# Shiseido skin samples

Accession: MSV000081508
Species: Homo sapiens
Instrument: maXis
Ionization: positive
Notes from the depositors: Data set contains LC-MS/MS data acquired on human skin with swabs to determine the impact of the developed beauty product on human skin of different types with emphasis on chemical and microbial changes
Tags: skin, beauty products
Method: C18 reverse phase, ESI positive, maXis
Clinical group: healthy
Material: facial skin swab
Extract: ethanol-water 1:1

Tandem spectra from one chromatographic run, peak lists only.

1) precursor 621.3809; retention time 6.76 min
>50%	619.451; 621.377
15-50%	123.007; 133.106; 169.088; 177.114; 181.105; 255.234; 261.081; 292.909; 293.186; 322.273; 364.867; 389.854; 393.987; 460.808; 481.224; 527.159; 540.020; 566.134; 573.973
4-15%	269.190; 334.238; 343.297; 354.922; 359.253; 438.848; 439.650; 441.278; 461.237; 475.373; 476.241; 479.669; 527.805; 528.491; 618.483

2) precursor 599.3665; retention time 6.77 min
>50%	599.368
15-50%	255.230
4-15%	175.092; 207.175; 233.064; 246.228; 256.238; 256.277; 257.237; 309.153; 327.095; 480.518; 490.754; 516.340; 545.489; 548.861; 588.354; 596.868; 596.914
<4%	215.040; 271.103; 291.154; 303.825; 343.286; 354.728; 361.233; 387.309; 405.769; 416.837; 439.708; 539.403; 550.560; 565.391; 596.422; 596.490; 596.814

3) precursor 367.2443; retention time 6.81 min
>50%	367.248
4-15%	109.108; 183.064; 194.909; 201.154; 291.272; 297.170; 298.886; 323.153; 324.321; 326.997; 329.209; 349.173; 353.689; 360.715
<4%	320.284; 365.229; 365.248; 365.275

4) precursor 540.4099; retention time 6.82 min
>50%	227.201; 540.411
4-15%	228.205
<4%	103.078; 191.127; 498.501; 501.476; 523.390

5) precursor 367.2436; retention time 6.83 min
>50%	106.085; 163.113; 201.159; 217.072; 264.086; 271.078; 295.224; 308.110; 315.180; 324.318; 330.378; 341.231; 349.028; 365.130
15-50%	117.087; 365.163; 365.224

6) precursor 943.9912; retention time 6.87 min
>50%	943.994
4-15%	199.116; 227.170; 259.090; 275.158; 293.217; 297.214; 300.212; 305.206; 335.301; 371.212; 393.220; 394.239; 439.234; 465.240; 470.250; 473.797; 479.171; 535.790; 552.459; 594.339; 633.429; 703.386; 717.309; 773.299; 777.151; 882.174; 883.336; 893.520; 897.617; 921.986; 932.490; 939.618; 940.618; 941.524; 941.589

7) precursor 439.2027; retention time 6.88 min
>50%	289.205; 421.191; 439.206
15-50%	177.167; 224.105; 227.201; 233.930; 239.152; 253.183; 269.183; 271.197; 283.902; 287.194; 307.233; 315.247; 325.232; 333.230; 359.251; 360.246; 366.272; 437.321
4-15%	213.126; 231.111; 233.061; 267.163; 274.225; 284.158; 305.197; 313.376; 316.229; 333.155; 419.316; 419.807; 422.193

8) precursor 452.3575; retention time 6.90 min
>50%	227.201
15-50%	452.360
4-15%	228.206; 309.164; 347.222; 435.331
<4%	161.132; 165.113; 174.073; 179.105; 183.173; 191.115; 191.136; 228.970; 231.133; 239.153; 271.083; 281.251; 307.095; 382.234; 415.322; 415.398; 421.192; 431.765; 433.334; 433.387; 437.213

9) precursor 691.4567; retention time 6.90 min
>50%	691.458
4-15%	165.094
<4%	113.023; 113.061; 167.106; 177.112; 184.071; 190.044; 227.129; 229.155; 246.102; 269.254; 271.199; 307.151; 371.237; 377.997; 378.219; 399.243; 415.271; 423.264; 435.228; 435.320; 454.245; 502.762; 507.332; 528.276; 568.336; 577.063; 589.953; 605.773; 636.528; 656.906; 657.398; 662.339; 683.426; 689.411

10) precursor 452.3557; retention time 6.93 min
>50%	227.203; 449.759
15-50%	116.081; 151.150; 161.041; 229.138; 242.096; 269.245; 279.154; 325.683; 329.877; 332.219; 370.302; 386.820; 393.865; 395.073; 398.312; 398.768; 399.241; 400.267; 401.829; 409.151; 431.232
4-15%	225.175; 373.302; 436.331; 442.979

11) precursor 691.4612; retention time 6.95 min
>50%	691.461
<4%	89.054; 125.094; 199.108; 227.139; 252.093; 267.177; 269.243; 275.184; 281.252; 289.179; 311.252; 329.146; 344.868; 367.271; 369.217; 377.308; 393.726; 429.289; 435.218; 457.734; 466.235; 479.250; 483.219; 494.282; 509.318; 515.222; 517.784; 555.443; 583.745; 625.460; 637.406; 652.343; 670.706; 673.343; 687.943

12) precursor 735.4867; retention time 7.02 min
>50%	735.486
<4%	89.062; 175.125; 201.988; 213.117; 219.091; 252.178; 273.135; 297.033; 312.244; 349.246; 387.224; 389.239; 465.262; 466.914; 473.376; 545.009; 546.774; 562.735; 575.379; 613.434; 616.452; 617.261; 619.425; 641.412; 642.417; 650.246; 663.960; 687.020; 695.705; 700.758; 715.505; 722.939; 731.898; 732.412; 733.459

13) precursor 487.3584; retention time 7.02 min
>50%	485.119; 487.362
15-50%	91.054; 151.112; 194.089; 269.250; 270.254; 391.350; 444.253; 462.247; 463.259; 466.239; 467.233; 470.865; 484.232; 484.809; 485.505
4-15%	133.086; 159.112; 171.062; 200.002; 245.149; 273.189; 275.151; 297.241; 314.144; 314.195; 353.259; 361.250; 423.372; 425.299; 446.868; 465.679; 469.286; 485.318; 485.455

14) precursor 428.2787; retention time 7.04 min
>50%	162.019; 347.314; 428.281
4-15%	109.065; 133.083; 151.101; 163.025; 164.013; 186.101; 199.048; 226.957; 254.875; 265.920; 310.002; 325.341; 348.327; 349.331; 363.150; 382.852
<4%	392.216; 413.953

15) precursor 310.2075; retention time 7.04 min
>50%	310.207
4-15%	187.099; 219.087; 241.092; 262.104; 274.172; 275.176; 308.220
<4%	147.021; 152.983; 238.100; 277.211; 279.848; 287.111; 301.193

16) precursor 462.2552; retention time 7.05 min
>50%	444.246; 462.257
4-15%	266.242; 278.120; 324.323; 445.246; 446.242
<4%	95.043; 131.105; 147.115; 174.132; 214.002; 224.058; 228.954; 281.057; 284.021; 297.074; 326.130; 336.249; 343.254; 344.124; 344.246; 350.129; 361.263; 362.266; 375.236; 385.351; 418.821; 421.192; 423.241; 426.241; 433.328; 445.372; 446.275; 459.421; 460.300

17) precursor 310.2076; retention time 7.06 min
>50%	310.209
15-50%	274.180
4-15%	149.074; 159.086; 166.094; 185.049; 187.065; 201.084; 217.081; 238.152; 256.886; 277.138; 289.131
<4%	201.120; 214.877; 265.181; 275.113

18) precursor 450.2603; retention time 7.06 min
>50%	450.263
4-15%	211.147; 275.277; 297.216; 324.332; 341.311; 366.730; 369.292; 370.311; 393.819; 395.817; 413.319; 430.744
<4%	128.072; 263.199; 358.283; 371.309; 413.107; 445.439; 448.250

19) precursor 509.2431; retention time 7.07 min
>50%	509.240
15-50%	269.180; 281.189; 310.206; 430.302; 442.193; 447.295; 450.272; 462.263; 498.495
4-15%	135.114; 152.966; 173.124; 243.064; 271.191; 277.141; 278.176; 285.990; 297.244; 307.210; 307.261; 317.237; 320.854; 342.073; 359.250; 380.261; 413.322; 415.330; 429.279; 448.301; 450.193; 489.361; 504.233; 506.350; 507.333; 507.491

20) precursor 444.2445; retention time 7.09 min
>50%	145.113; 214.004; 233.117; 313.281; 318.153; 323.226; 324.328; 325.230; 325.328; 354.265; 372.285; 377.250; 398.239; 427.354; 427.860; 429.269
15-50%	223.144; 306.222; 358.163; 373.282; 423.870

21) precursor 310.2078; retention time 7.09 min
>50%	310.210
15-50%	274.183
4-15%	113.131; 117.091; 147.036; 214.900; 237.138; 238.152; 287.155; 292.160; 308.221

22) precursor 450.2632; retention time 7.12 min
>50%	450.261
4-15%	444.247
<4%	228.917; 259.206; 260.970; 289.228; 325.237; 340.302; 369.194; 371.298; 415.341; 432.364

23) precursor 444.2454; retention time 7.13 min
>50%	175.965; 249.079; 283.238; 292.050; 297.108; 343.264; 420.238; 427.310; 428.264; 441.321; 442.346
15-50%	225.067; 239.125; 329.203

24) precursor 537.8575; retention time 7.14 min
>50%	255.231
15-50%	535.332; 537.860
4-15%	95.044; 133.084; 221.117; 235.147; 238.167; 239.135; 245.137; 248.171; 256.228; 293.176; 299.250; 328.196; 333.186; 336.142; 337.731; 345.147; 372.312; 413.258; 423.316; 428.278; 457.179; 457.349; 481.374; 523.425; 535.367

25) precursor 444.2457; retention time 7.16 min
>50%	444.246
4-15%	133.107; 175.968; 177.086; 177.117; 223.149; 243.151; 250.004; 292.051; 307.241; 325.320; 327.200; 331.143; 337.207; 368.285; 371.193; 371.225; 377.392; 409.288; 424.348; 426.245; 442.327
<4%	308.252

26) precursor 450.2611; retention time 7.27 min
>50%	450.261
15-50%	239.150
<4%	90.053; 90.980; 217.145; 256.236; 307.134; 311.298; 322.712; 336.933; 337.107; 395.288; 404.843; 406.307; 406.788; 415.239; 415.356; 428.765; 448.299

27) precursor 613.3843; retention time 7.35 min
>50%	283.261; 595.478; 596.485
15-50%	145.086; 145.122; 146.132; 157.083; 209.010; 209.077; 217.176; 255.235; 265.163; 272.163; 284.281; 311.193; 356.068; 361.295; 362.315; 379.297; 397.274; 403.958; 409.368; 411.263; 427.307; 451.398; 481.272; 487.272; 525.298; 529.816; 556.751; 592.340; 593.417; 595.432; 610.389; 610.582; 611.386

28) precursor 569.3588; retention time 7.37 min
>50%	283.263; 569.361
4-15%	119.087; 129.061; 175.147; 177.120; 193.122; 221.140; 243.115; 243.147; 261.212; 265.163; 268.214; 268.839; 283.185; 284.258; 287.040; 311.860; 333.219; 342.193; 378.219; 399.233; 437.252; 441.285; 443.230; 450.269; 487.411; 526.287; 547.220; 548.812; 559.358; 566.356; 567.154; 567.268; 567.327; 567.362

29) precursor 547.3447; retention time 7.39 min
>50%	547.348
15-50%	185.079; 281.260; 283.261; 296.008; 355.073; 382.830; 442.265; 467.276; 496.247; 522.248; 527.370; 544.855; 545.410
4-15%	248.961; 269.279; 275.162; 281.243; 313.291; 329.185; 354.772; 357.071; 439.304; 459.237; 463.814; 473.349; 481.240; 501.388; 536.351

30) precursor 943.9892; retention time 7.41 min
>50%	943.989
4-15%	107.973; 189.046; 249.147; 257.069; 309.277; 365.012; 450.257; 451.267; 461.301; 462.252; 506.046; 519.265; 589.844; 617.729; 634.736; 634.991; 655.742; 686.239; 749.419; 781.215; 785.488; 791.578; 811.756; 887.019; 929.338; 940.556; 940.644; 941.636
<4%	265.167; 300.882; 466.334; 493.222; 782.511; 882.581; 933.359

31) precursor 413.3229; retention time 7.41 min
>50%	133.096; 148.005; 222.963; 244.062; 247.069; 247.098; 250.258; 257.119; 257.227; 300.879; 311.293; 315.151
15-50%	93.070; 312.290; 411.058; 411.304

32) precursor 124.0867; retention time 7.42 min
>50%	124.087
4-15%	123.093

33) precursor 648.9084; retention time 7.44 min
>50%	293.251; 297.279; 443.280; 459.216; 648.918
15-50%	99.079; 115.038; 125.099; 133.085; 177.114; 184.072; 266.155; 293.096; 310.275; 349.950; 367.268; 387.201; 399.239; 416.273; 419.278; 437.241; 450.276; 499.140; 513.717; 530.256; 575.713; 579.316; 587.059; 593.753; 609.991; 624.847; 629.494; 635.430; 640.306; 646.446; 647.403

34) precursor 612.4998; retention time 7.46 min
>50%	311.294; 325.222; 595.490; 612.497
15-50%	133.087; 145.127; 149.131; 173.125; 175.122; 183.872; 235.191; 253.038; 255.233; 289.250; 295.093; 305.227; 307.247; 309.277; 317.183; 319.180; 345.125; 349.257; 361.205; 411.355; 412.336; 426.350; 450.264; 503.394; 556.239; 565.339; 582.472; 596.497; 602.350; 602.407; 609.378; 609.418

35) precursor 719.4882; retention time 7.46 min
>50%	719.494
4-15%	373.188
<4%	89.062; 273.188; 274.174; 281.143; 284.177; 311.289; 325.299; 329.180; 333.174; 369.253; 408.822; 413.260; 421.225; 424.165; 427.010; 433.215; 459.306; 526.182; 539.954; 548.361; 556.946; 621.402; 635.294; 645.407; 651.694; 686.440; 689.463; 694.324; 699.402; 699.894; 704.413; 710.459; 716.417; 717.499

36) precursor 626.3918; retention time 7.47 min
>50%	626.394
15-50%	111.047; 135.149; 177.107; 185.076; 207.135; 224.114; 241.159; 241.225; 249.130; 259.067; 261.097; 278.904; 302.102; 309.275; 363.195; 372.186; 407.086; 408.243; 428.225; 439.347; 451.312; 453.336; 454.331; 454.356; 467.239; 560.257; 562.345; 590.068; 623.434
4-15%	255.171; 459.312; 496.236; 513.340; 568.172; 624.365

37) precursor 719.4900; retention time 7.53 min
>50%	719.492
<4%	100.079; 103.074; 177.106; 189.048; 199.110; 210.114; 283.265; 313.270; 331.178; 334.195; 387.241; 393.336; 417.274; 435.223; 438.336; 451.277; 453.143; 462.837; 463.255; 479.266; 523.323; 552.490; 569.305; 579.449; 647.484; 687.523; 708.864; 714.049; 715.469; 716.454; 716.526; 716.964; 717.062; 717.408; 717.464

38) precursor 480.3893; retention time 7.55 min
>50%	255.233
15-50%	256.231; 480.392
4-15%	101.066; 103.075; 147.109; 178.111; 185.151; 236.074; 257.234; 273.100; 309.285; 311.288; 338.792; 343.280; 393.226; 444.711; 462.245
<4%	148.108; 254.165; 257.266; 277.198; 398.832; 406.365; 423.306; 436.839; 445.243; 445.287; 448.446; 462.276; 463.354; 463.385

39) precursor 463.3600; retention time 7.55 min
>50%	255.232
15-50%	256.232; 444.251
4-15%	100.080; 105.069; 163.111; 257.246; 257.754; 275.257; 309.277; 337.100; 342.228; 417.908; 418.256; 421.125; 426.346; 427.325; 443.353; 461.352
<4%	220.835; 460.887

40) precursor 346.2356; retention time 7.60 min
>50%	173.103; 269.250; 310.212
15-50%	187.066; 194.127; 199.062; 201.119; 237.094; 238.150; 239.106; 291.154; 310.703; 318.200; 329.163; 330.072; 331.222; 331.306; 336.257; 344.349
4-15%	194.199; 301.700
